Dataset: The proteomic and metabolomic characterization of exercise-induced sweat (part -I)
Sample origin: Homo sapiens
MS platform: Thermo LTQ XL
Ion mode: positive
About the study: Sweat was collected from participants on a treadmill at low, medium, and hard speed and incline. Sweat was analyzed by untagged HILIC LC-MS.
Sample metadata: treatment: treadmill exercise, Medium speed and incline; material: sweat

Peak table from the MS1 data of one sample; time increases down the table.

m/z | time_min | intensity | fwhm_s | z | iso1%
186.895 | 0.16 | 1.1e5 | 2 | - | -
74.060 | 0.17 | 1.0e5 | 1 | - | -
87.091 | 0.18 | 1.1e5 | 3 | - | -
90.055 | 0.22 | 1.2e5 | 1 | - | -
217.104 | 0.24 | 8.5e4 | 3 | - | -
116.070 | 0.25 | 1.1e5 | 2 | - | -
86.096 | 0.29 | 1.0e5 | 3 | - | -
116.071 | 0.32 | 1.1e5 | 2 | - | -
74.060 | 0.35 | 1.2e5 | 3 | - | -
86.096 | 0.39 | 8.5e4 | 2 | - | -
90.055 | 0.41 | 7.6e4 | 1 | - | -
73.076 | 0.42 | 9.3e4 | 2 | - | -
116.070 | 0.43 | 9.0e4 | 1 | - | -
87.092 | 0.53 | 1.2e5 | 1 | - | -
224.186 | 0.58 | 1.1e5 | 2 | - | -
354.285 | 0.71 | 1.0e5 | 2 | - | -
124.087 | 0.71 | 8.8e4 | 2 | - | -
116.070 | 0.75 | 1.1e5 | 3 | - | -
74.060 | 0.76 | 1.1e5 | 2 | - | -
116.070 | 0.80 | 9.7e4 | 1 | - | -
73.076 | 0.82 | 9.4e4 | 1 | - | -
74.060 | 0.84 | 1.2e5 | 3 | - | -
74.060 | 0.91 | 1.1e5 | 2 | - | -
96.044 | 0.94 | 1.3e5 | 3 | - | -
87.091 | 0.96 | 1.2e5 | 6 | - | -
74.060 | 0.97 | 1.2e5 | 3 | - | -
116.070 | 0.99 | 1.1e5 | 2 | - | -
75.100 | 1.00 | 9.4e4 | 1 | - | -
90.054 | 1.05 | 8.4e4 | 2 | - | -
124.087 | 1.06 | 1.2e5 | 4 | - | -
116.070 | 1.09 | 1.1e5 | 3 | - | -
74.060 | 1.12 | 1.2e5 | 7 | - | -
73.076 | 1.14 | 8.3e4 | 2 | - | -
124.086 | 1.14 | 1.0e5 | 1 | - | -
273.167 | 1.17 | 1.0e5 | 1 | - | -
186.876 | 1.21 | 1.2e5 | 2 | - | -
326.251 | 1.25 | 1.0e5 | 1 | - | -
285.048 | 1.27 | 1.2e5 | 2 | - | -
74.060 | 1.28 | 8.7e4 | 1 | - | -
90.055 | 1.30 | 1.2e5 | 2 | - | -
309.226 | 1.32 | 9.7e4 | 4 | - | -
283.050 | 1.36 | 1.1e5 | 5 | - | -
116.070 | 1.42 | 1.3e5 | 7 | - | -
309.227 | 1.42 | 1.3e5 | 2 | - | -
79.989 | 1.44 | 1.2e5 | 3 | - | -
72.081 | 1.47 | 7.6e4 | 1 | - | -
90.055 | 1.49 | 1.1e5 | 2 | - | -
86.096 | 1.51 | 6.9e4 | 1 | - | -
124.086 | 1.54 | 1.0e5 | 2 | - | -
186.864 | 1.56 | 1.3e5 | 2 | - | -
124.087 | 1.59 | 8.5e4 | 2 | - | -
75.100 | 1.60 | 7.2e4 | 1 | - | -
124.087 | 1.62 | 9.9e4 | 1 | - | -
124.087 | 1.69 | 1.0e5 | 4 | - | -
74.060 | 1.71 | 1.3e5 | 4 | - | -
72.080 | 1.72 | 1.0e5 | 1 | - | -
116.070 | 1.72 | 1.3e5 | 8 | - | -
86.096 | 1.75 | 1.1e5 | 1 | - | -
116.071 | 1.77 | 1.0e5 | 1 | - | -
116.070 | 1.81 | 1.0e5 | 3 | - | -
83.060 | 1.88 | 9.1e4 | 1 | - | -
124.086 | 1.89 | 1.2e5 | 8 | - | -
74.060 | 1.92 | 1.2e5 | 2 | - | -
124.087 | 1.94 | 1.2e5 | 2 | - | -
139.050 | 1.96 | 1.2e5 | 2 | - | -
124.087 | 1.99 | 1.0e5 | 3 | - | -
74.060 | 2.02 | 1.1e5 | 5 | - | -
289.141 | 2.03 | 1.0e5 | 2 | - | -
75.100 | 2.03 | 8.4e4 | 2 | - | -
86.096 | 2.04 | 9.5e4 | 2 | - | -
139.050 | 2.04 | 9.2e4 | 3 | - | -
87.091 | 2.07 | 1.0e5 | 1 | - | -
90.091 | 2.13 | 9.4e4 | 3 | - | -
104.107 | 2.14 | 1.1e5 | 2 | - | -
309.225 | 2.15 | 1.1e5 | 2 | - | -
87.091 | 2.15 | 1.2e5 | 5 | - | -
116.070 | 2.15 | 1.2e5 | 2 | - | -
186.876 | 2.17 | 1.3e5 | 2 | - | -
74.060 | 2.19 | 1.0e5 | 6 | - | -
70.065 | 2.30 | 1.0e5 | 1 | - | -
74.060 | 2.31 | 1.2e5 | 11 | - | -
90.055 | 2.34 | 9.2e4 | 2 | - | -
75.099 | 2.35 | 7.0e4 | 1 | - | -
139.050 | 2.38 | 9.2e4 | 1 | - | -
186.859 | 2.40 | 1.2e5 | 1 | - | -
124.087 | 2.40 | 1.1e5 | 3 | - | -
116.070 | 2.43 | 1.2e5 | 2 | - | -
87.091 | 2.45 | 1.2e5 | 7 | - | -
124.087 | 2.48 | 9.4e4 | 3 | - | -
70.065 | 2.50 | 9.5e4 | 2 | - | -
116.070 | 2.51 | 8.9e4 | 2 | - | -
124.086 | 2.56 | 1.2e5 | 3 | - | -
70.065 | 2.59 | 1.1e5 | 2 | - | -
87.091 | 2.59 | 1.3e5 | 8 | - | -
74.060 | 2.60 | 1.1e5 | 4 | - | -
124.087 | 2.65 | 1.1e5 | 2 | - | -
74.060 | 2.68 | 9.5e4 | 2 | - | -
124.086 | 2.70 | 1.2e5 | 3 | - | -
116.070 | 2.70 | 1.2e5 | 7 | - | -
186.861 | 2.70 | 1.2e5 | 1 | - | -
